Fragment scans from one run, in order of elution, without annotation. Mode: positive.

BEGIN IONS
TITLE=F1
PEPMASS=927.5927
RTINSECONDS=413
91.039 2
123.041 2
137.058 2
151.072 4
181.083 2
197.077 1
209.077 2
219.123 7
221.113 1
237.111 1
255.117 1
266.148 4
279.158 4
291.147 1
347.206 3
360.220 2
407.240 18
408.243 5
455.222 1
501.223 1
616.383 16
617.382 6
663.406 3
664.402 1
705.431 1
706.444 2
925.624 1
927.592 100
END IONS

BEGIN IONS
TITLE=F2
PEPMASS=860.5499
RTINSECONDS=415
804.487 2
805.487 1
858.534 7
860.550 100
END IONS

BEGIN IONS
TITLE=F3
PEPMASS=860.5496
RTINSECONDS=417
802.469 1
804.488 3
805.492 1
858.534 18
860.549 100
END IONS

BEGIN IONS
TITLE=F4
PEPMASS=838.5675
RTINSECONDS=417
310.143 9
328.152 10
338.137 25
340.153 8
356.149 34
374.160 19
384.144 50
385.148 14
402.154 100
403.156 22
412.212 9
420.165 30
430.151 19
430.223 8
431.152 8
440.206 18
448.161 44
449.162 11
458.217 49
459.218 13
476.228 11
504.222 20
505.228 9
514.280 31
515.280 11
532.289 10
588.354 10
634.360 8
END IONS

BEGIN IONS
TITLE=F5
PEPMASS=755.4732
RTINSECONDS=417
123.041 9
181.083 5
184.073 21
209.078 9
223.093 5
255.068 5
257.080 7
273.075 5
275.091 8
295.150 5
301.072 9
303.088 7
319.081 17
321.094 7
347.075 8
349.164 5
357.134 9
365.089 6
367.103 5
375.146 8
377.159 10
421.148 6
431.206 8
433.221 8
449.215 5
477.211 6
753.455 14
755.472 100
END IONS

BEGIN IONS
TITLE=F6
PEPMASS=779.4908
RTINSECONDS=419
123.042 1
197.076 1
721.410 1
723.428 5
724.434 2
777.476 24
779.491 100
END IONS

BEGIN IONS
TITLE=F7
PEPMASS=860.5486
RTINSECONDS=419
123.041 2
802.467 2
804.481 3
858.534 48
860.549 100
END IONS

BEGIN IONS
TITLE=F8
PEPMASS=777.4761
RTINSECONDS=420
123.040 1
137.058 1
151.072 1
181.081 1
197.081 1
209.077 1
223.094 1
237.110 1
257.079 1
279.157 2
329.155 1
331.158 1
405.224 1
433.222 1
603.353 1
647.337 1
649.349 1
665.356 1
703.396 1
721.414 5
722.416 2
723.427 3
724.440 1
777.477 100
END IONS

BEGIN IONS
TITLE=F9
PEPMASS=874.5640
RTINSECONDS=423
816.490 3
872.551 72
874.566 100
END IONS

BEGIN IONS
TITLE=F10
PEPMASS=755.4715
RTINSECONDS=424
122.096 1
123.041 1
137.057 1
181.083 1
184.073 4
195.099 1
209.078 1
237.111 1
253.103 1
255.119 1
257.080 1
267.120 1
269.137 1
275.090 1
311.149 1
313.164 1
331.154 1
381.185 1
385.185 1
397.182 1
699.412 3
700.414 1
701.420 1
753.454 1
755.471 100
END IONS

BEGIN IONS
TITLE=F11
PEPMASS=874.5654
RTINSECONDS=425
123.041 7
137.058 4
181.086 3
197.077 5
209.079 3
255.120 5
295.155 4
791.491 5
792.491 4
872.551 100
874.566 90
END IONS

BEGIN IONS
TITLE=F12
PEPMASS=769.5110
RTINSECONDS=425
181.049 11
269.081 20
271.095 12
287.091 28
289.107 14
305.102 20
315.086 64
316.088 13
317.101 15
333.097 100
334.101 17
343.153 18
351.108 56
352.110 10
361.092 24
361.165 13
371.149 30
379.103 56
380.106 13
389.160 69
390.164 16
407.170 14
435.165 27
445.223 58
446.227 16
463.233 17
519.294 11
767.472 12
END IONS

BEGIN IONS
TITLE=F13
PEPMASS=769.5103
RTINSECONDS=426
241.086 10
259.095 11
269.080 27
287.091 33
289.106 14
305.103 25
315.087 56
316.089 12
317.100 13
333.097 100
334.100 21
343.155 24
351.107 53
361.093 25
361.165 14
371.149 32
379.102 61
380.107 14
389.160 66
390.162 17
407.168 18
417.226 13
435.166 24
445.223 62
446.224 19
463.234 16
519.296 15
767.472 15
END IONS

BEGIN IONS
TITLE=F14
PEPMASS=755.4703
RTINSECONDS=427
123.041 8
137.056 11
177.089 7
179.066 5
179.104 5
181.083 6
184.074 20
193.085 6
195.098 9
197.080 6
209.078 7
223.095 6
237.113 6
251.127 5
255.120 11
281.132 4
295.146 4
311.146 6
325.159 5
339.142 4
369.185 7
379.171 4
385.184 7
395.167 4
437.216 4
699.409 5
753.442 6
755.469 100
END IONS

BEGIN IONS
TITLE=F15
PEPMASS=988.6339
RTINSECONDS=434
137.056 1
932.565 2
933.572 1
986.620 7
988.634 100
END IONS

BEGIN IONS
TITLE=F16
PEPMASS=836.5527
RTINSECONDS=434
123.040 3
137.056 3
181.084 2
195.099 3
197.077 2
251.125 2
255.121 2
362.236 3
410.197 2
484.270 5
512.263 3
530.274 5
558.345 5
586.334 5
614.329 3
632.353 4
632.420 5
633.347 2
660.407 5
661.405 2
688.408 30
689.410 15
690.413 3
734.482 10
735.489 5
762.483 6
763.480 3
836.552 100
END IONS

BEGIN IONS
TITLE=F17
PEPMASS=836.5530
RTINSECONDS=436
123.041 2
137.057 3
195.099 2
197.077 2
394.204 3
410.197 2
438.193 3
484.268 4
486.285 3
490.317 2
512.263 5
513.268 2
530.276 3
558.341 3
586.336 8
587.341 3
614.331 3
632.345 3
632.414 3
660.411 6
688.406 24
689.410 10
690.409 3
734.482 9
735.487 5
762.478 5
763.486 3
836.553 100
END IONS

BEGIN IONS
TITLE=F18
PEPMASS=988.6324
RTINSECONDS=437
930.560 1
932.568 2
986.619 39
988.633 100
END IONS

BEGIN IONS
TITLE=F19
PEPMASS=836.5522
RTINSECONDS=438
123.040 5
137.057 7
153.053 3
181.083 7
193.083 3
197.080 5
209.076 5
237.111 3
255.121 4
267.118 5
293.139 3
394.198 5
403.193 4
415.197 4
468.274 3
484.269 5
486.279 4
512.266 7
558.345 6
586.340 8
587.331 4
614.336 3
660.406 4
688.406 16
689.409 8
734.489 7
735.494 3
836.555 100
END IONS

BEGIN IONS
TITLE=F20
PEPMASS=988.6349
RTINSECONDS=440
123.041 4
137.057 1
151.075 1
181.084 2
195.098 3
209.080 1
211.093 1
223.097 1
237.104 1
253.102 2
255.122 1
267.120 2
281.133 1
295.149 1
311.181 1
355.173 1
439.227 1
455.224 1
497.236 1
499.244 1
515.245 1
531.245 1
555.272 1
569.246 1
571.267 1
932.579 1
986.617 10
988.633 100
END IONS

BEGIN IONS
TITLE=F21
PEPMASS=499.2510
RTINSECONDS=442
97.064 22
122.096 29
123.042 100
123.079 29
137.057 44
139.073 26
163.072 28
179.068 33
179.105 33
181.082 86
183.062 42
193.084 38
195.098 51
197.078 50
209.078 32
223.092 20
235.130 27
237.110 59
251.125 30
253.107 27
255.120 52
267.121 23
293.138 21
295.149 42
369.187 20
497.235 23
497.271 17
499.254 32
END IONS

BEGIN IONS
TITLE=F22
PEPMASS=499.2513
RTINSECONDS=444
121.061 52
122.095 45
123.042 100
123.080 35
137.056 55
137.093 31
163.074 26
164.080 26
165.051 31
177.088 31
179.067 53
179.104 29
181.083 95
183.062 34
193.083 56
195.101 73
197.078 53
209.078 36
223.094 43
237.110 85
239.124 41
251.125 35
253.105 46
253.137 39
255.118 69
267.126 29
295.152 49
309.133 35
END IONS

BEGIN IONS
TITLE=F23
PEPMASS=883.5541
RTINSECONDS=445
123.041 3
137.057 1
181.081 1
193.084 1
195.100 1
209.076 1
237.110 1
251.088 1
255.120 1
267.120 1
269.131 1
295.152 1
325.161 1
365.187 1
385.170 1
425.215 1
431.176 1
441.211 1
459.232 1
483.253 1
487.228 1
497.231 1
511.219 1
753.421 1
827.486 2
828.500 1
881.539 2
883.555 100
END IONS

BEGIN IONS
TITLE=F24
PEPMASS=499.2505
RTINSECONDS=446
121.062 20
122.094 49
123.041 100
123.080 20
137.056 50
139.073 22
177.089 28
179.068 25
179.105 30
181.083 70
193.084 28
195.098 54
197.079 54
209.078 47
221.114 32
223.093 35
237.110 48
251.125 29
253.105 28
255.121 62
267.121 28
293.134 36
295.146 39
309.169 31
311.143 22
369.190 25
497.271 24
499.254 37
END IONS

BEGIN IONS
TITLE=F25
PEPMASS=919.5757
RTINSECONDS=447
863.516 2
864.513 1
919.575 100
END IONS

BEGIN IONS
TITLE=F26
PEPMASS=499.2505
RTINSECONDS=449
122.096 59
123.041 64
137.057 35
179.067 35
179.104 23
181.083 100
183.063 22
193.084 30
195.100 21
197.077 35
209.076 30
211.095 18
223.094 47
235.129 23
237.110 48
251.088 22
251.128 36
253.105 34
253.138 19
255.122 55
267.119 28
293.136 24
293.169 19
295.152 33
309.163 23
369.190 27
497.267 27
499.246 20
END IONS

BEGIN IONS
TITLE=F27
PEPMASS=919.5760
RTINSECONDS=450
123.039 1
137.055 1
197.082 1
237.107 1
266.149 1
863.512 2
864.519 1
917.619 1
919.576 100
END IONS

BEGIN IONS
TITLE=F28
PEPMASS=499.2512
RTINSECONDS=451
121.062 22
122.097 43
123.041 100
137.056 39
165.052 26
177.089 25
179.068 34
181.083 65
183.060 19
195.098 27
197.078 26
209.077 45
211.093 16
223.097 24
235.130 17
237.110 34
253.103 17
253.140 25
255.119 30
267.121 27
269.136 17
293.133 22
295.151 38
309.172 25
369.194 16
497.235 16
497.260 17
499.252 28
END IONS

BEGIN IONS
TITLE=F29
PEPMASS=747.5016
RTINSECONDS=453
123.040 4
137.055 3
177.087 1
181.083 2
183.061 1
195.098 2
197.077 2
209.077 1
237.111 2
251.124 2
253.105 1
255.122 3
269.136 1
295.151 1
311.151 1
329.155 2
367.169 1
385.185 3
387.199 2
403.197 1
427.230 1
443.227 1
617.369 1
691.435 2
693.452 1
745.378 1
745.486 10
747.501 100
END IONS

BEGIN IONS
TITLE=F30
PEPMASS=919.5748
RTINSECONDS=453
123.041 3
137.058 2
181.084 2
193.082 2
195.097 2
197.078 2
211.093 3
223.094 2
235.128 2
237.108 2
251.086 2
251.127 2
253.104 2
253.140 2
255.118 2
267.119 2
295.152 2
329.168 2
369.191 2
385.184 2
455.225 2
473.211 2
489.236 2
501.270 2
515.235 2
579.316 2
863.525 2
919.572 100
END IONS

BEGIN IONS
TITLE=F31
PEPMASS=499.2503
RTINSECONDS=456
121.062 27
122.095 32
123.041 90
137.057 48
165.052 23
177.088 29
179.068 28
179.104 37
181.082 100
183.061 32
193.084 31
195.097 39
197.079 53
209.080 60
211.094 20
223.094 42
235.130 32
237.109 57
239.087 22
239.125 32
251.128 28
253.105 31
255.120 63
267.115 22
295.153 46
307.150 25
497.272 23
499.249 23
END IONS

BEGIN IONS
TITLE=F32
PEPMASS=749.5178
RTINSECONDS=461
123.042 4
137.056 5
179.067 3
179.105 2
181.084 4
183.061 3
195.098 2
197.077 4
223.096 2
237.108 2
251.124 3
255.118 4
267.123 2
269.131 2
295.153 2
311.146 3
329.155 4
379.169 2
381.190 2
385.183 3
387.197 3
441.211 2
443.225 2
693.461 3
747.378 2
747.427 2
747.502 17
749.518 100
END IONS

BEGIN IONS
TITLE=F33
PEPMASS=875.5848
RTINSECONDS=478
123.039 5
137.055 4
181.081 3
183.066 2
193.081 2
195.098 5
209.078 3
211.091 2
237.110 2
251.123 3
253.136 2
255.120 4
311.145 3
381.187 2
387.199 2
399.197 2
439.232 2
441.210 2
443.220 2
453.216 2
455.226 3
459.215 2
471.226 4
499.258 4
515.243 2
819.535 2
873.570 8
875.583 100
END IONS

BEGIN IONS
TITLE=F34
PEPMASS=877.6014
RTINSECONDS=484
122.095 2
123.042 5
137.056 6
164.078 2
181.081 3
193.082 4
207.100 2
209.078 3
221.116 2
223.090 2
235.131 4
237.110 3
239.089 3
255.120 6
341.155 2
385.184 3
387.192 3
399.199 3
439.190 2
441.209 4
443.224 4
457.217 2
459.218 3
471.225 2
821.537 3
875.447 2
875.583 21
877.600 100
END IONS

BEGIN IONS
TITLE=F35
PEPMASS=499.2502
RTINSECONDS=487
121.062 17
122.096 27
123.041 100
137.057 28
138.060 14
164.079 20
177.089 17
179.066 22
179.106 14
181.082 40
183.061 27
193.084 29
195.099 26
197.078 17
209.078 22
223.095 33
235.132 21
237.110 35
253.138 16
255.118 28
267.122 27
281.137 19
295.152 41
309.171 20
311.146 18
367.173 19
369.184 24
499.256 26
END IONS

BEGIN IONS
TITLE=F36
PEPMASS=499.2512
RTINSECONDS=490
121.060 20
122.093 28
123.041 100
137.058 51
163.073 18
165.051 24
177.088 30
179.067 34
181.082 66
183.060 38
193.084 30
195.097 56
197.078 46
209.080 33
223.094 33
237.111 29
239.088 17
239.127 18
251.125 32
253.104 33
253.139 17
255.121 41
265.106 17
295.153 36
309.166 26
311.146 20
497.273 30
499.248 22
END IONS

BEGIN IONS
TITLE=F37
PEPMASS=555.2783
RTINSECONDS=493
122.095 35
123.042 100
137.056 36
163.071 19
165.052 21
177.091 20
179.069 31
179.102 25
181.082 63
195.100 31
197.078 24
209.077 33
211.095 25
221.114 24
237.109 45
253.104 18
255.120 30
267.120 17
269.136 20
279.122 20
283.114 19
295.115 17
295.151 41
309.157 20
311.146 26
351.177 22
553.303 16
555.277 17
END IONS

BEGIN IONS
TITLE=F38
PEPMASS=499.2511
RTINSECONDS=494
121.062 46
122.097 42
123.041 100
137.058 24
179.067 20
181.083 83
183.063 21
193.084 34
195.099 48
197.077 24
209.074 24
221.114 20
223.093 25
237.110 64
237.144 19
251.127 30
253.104 30
253.140 20
254.144 17
255.122 49
267.123 42
269.136 23
293.137 18
295.150 49
307.153 18
369.190 20
497.262 27
499.250 56
END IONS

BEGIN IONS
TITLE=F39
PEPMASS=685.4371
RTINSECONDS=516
123.041 1
685.437 100
END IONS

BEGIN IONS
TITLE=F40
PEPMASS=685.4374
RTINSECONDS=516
685.437 100
END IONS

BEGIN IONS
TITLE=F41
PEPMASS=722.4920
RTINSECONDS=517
439.203 3
495.267 18
496.269 6
551.329 19
552.333 8
607.393 18
608.396 8
663.455 12
664.459 5
685.437 100
686.440 20
END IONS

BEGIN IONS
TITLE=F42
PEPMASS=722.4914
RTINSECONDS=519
495.266 12
496.269 5
551.327 14
552.333 4
607.390 11
608.392 5
663.452 6
664.458 3
685.436 100
686.438 22
END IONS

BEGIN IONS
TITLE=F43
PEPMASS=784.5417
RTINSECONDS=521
122.095 100
123.041 22
123.098 8
137.055 10
179.067 9
181.082 10
195.098 11
197.078 11
209.080 10
211.091 8
221.113 9
223.092 8
237.108 9
253.105 6
255.117 6
267.116 9
295.150 7
313.165 6
325.163 6
329.156 7
349.200 6
369.188 10
385.184 9
399.201 9
427.230 7
441.219 7
443.222 8
483.261 7
END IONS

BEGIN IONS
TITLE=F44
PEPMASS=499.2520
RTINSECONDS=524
121.061 31
122.097 60
123.041 100
137.057 51
179.067 48
179.104 38
181.048 23
181.083 91
183.063 29
193.083 25
195.100 55
197.076 42
209.078 40
211.096 23
223.096 30
235.132 27
237.111 48
237.145 27
251.086 25
251.126 51
253.107 24
255.119 56
267.120 23
283.112 25
293.171 23
295.150 25
497.234 28
497.274 28
END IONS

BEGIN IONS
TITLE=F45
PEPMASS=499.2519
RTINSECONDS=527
121.061 35
122.097 32
123.041 100
125.019 19
137.058 57
163.074 23
164.080 18
179.066 28
179.104 26
181.084 52
183.062 24
195.099 28
209.078 32
221.115 28
223.095 44
235.131 21
237.109 28
237.146 19
251.121 25
253.105 28
253.141 25
255.120 53
293.139 25
309.167 20
325.168 20
369.189 24
497.245 18
499.257 26
END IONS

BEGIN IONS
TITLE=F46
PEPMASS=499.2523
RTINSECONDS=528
122.096 26
123.041 85
137.056 27
165.051 19
177.088 20
179.066 27
179.104 27
181.084 100
183.064 26
193.083 24
195.099 48
197.081 18
209.081 34
223.094 51
225.072 20
237.108 54
239.093 21
239.128 19
251.127 30
253.102 26
255.120 86
281.135 21
293.139 19
295.154 35
311.147 36
369.187 26
497.239 19
499.254 23
END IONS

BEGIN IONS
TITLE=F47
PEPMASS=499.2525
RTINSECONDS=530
121.063 45
122.096 39
123.041 100
124.047 35
137.057 62
165.053 40
179.068 56
181.085 99
183.062 41
193.085 59
195.098 88
197.077 50
209.078 65
223.095 55
235.131 29
237.109 92
239.127 35
251.089 48
251.127 51
253.105 56
255.119 61
295.154 66
309.165 31
325.164 31
367.171 34
369.185 37
497.274 31
499.256 41
END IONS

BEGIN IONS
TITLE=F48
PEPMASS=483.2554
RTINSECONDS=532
121.062 33
122.096 61
123.041 100
137.054 27
163.072 24
177.091 20
179.066 28
181.082 24
183.064 15
193.083 26
195.099 41
209.078 31
221.116 25
223.093 23
235.129 34
237.111 31
239.090 24
251.126 18
253.106 19
255.120 19
277.142 24
279.125 18
293.137 18
293.170 18
295.153 24
351.179 23
481.248 18
483.255 20
END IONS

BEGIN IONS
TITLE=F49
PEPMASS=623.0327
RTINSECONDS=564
123.041 6
125.989 3
209.080 4
279.118 5
289.940 4
331.953 7
341.156 4
351.965 7
393.973 10
413.975 7
415.973 12
455.982 15
457.986 5
475.992 16
476.989 3
477.989 30
478.984 4
540.007 75
541.005 10
558.017 29
559.016 5
623.034 100
END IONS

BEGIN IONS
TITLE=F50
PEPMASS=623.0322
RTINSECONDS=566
123.040 4
209.078 4
289.940 5
323.149 5
331.953 13
351.962 7
353.954 6
393.972 19
395.962 5
413.973 8
415.973 9
455.988 19
457.982 4
475.997 14
477.987 29
540.006 99
541.008 13
558.015 22
623.033 100
END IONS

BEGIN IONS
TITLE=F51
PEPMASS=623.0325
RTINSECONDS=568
287.949 5
289.941 8
331.952 6
351.958 6
353.957 5
393.972 22
413.973 10
415.974 9
455.987 15
457.981 7
475.993 18
477.988 32
478.991 4
540.006 77
541.010 10
558.018 23
559.019 4
623.032 100
END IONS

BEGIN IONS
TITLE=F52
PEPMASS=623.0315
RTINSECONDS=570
289.940 5
290.927 3
331.958 7
351.960 6
353.956 4
393.970 19
413.977 8
415.973 12
455.989 17
457.979 5
475.991 16
477.986 25
478.981 4
540.007 68
541.009 8
558.015 20
623.033 100
END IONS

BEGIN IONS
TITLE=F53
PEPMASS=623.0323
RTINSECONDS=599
289.941 4
290.930 4
311.947 4
329.959 4
331.954 15
351.962 5
352.943 4
393.971 19
413.971 7
415.975 14
455.988 12
457.985 5
475.995 19
477.990 28
478.992 7
540.005 82
541.008 10
558.014 29
559.027 4
623.031 100
END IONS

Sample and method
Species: Stachybotrys chartarum
MS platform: impact HD
Study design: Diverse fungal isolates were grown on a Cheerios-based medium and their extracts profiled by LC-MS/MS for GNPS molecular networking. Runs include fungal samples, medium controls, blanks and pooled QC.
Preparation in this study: Fungi grown on Cheerios-based solid medium, extracted, and analysed by LC-MS/MS on a Bruker impact HD QTOF.
Medium: Cheerios-based medium
Material: fungal culture extract
Project: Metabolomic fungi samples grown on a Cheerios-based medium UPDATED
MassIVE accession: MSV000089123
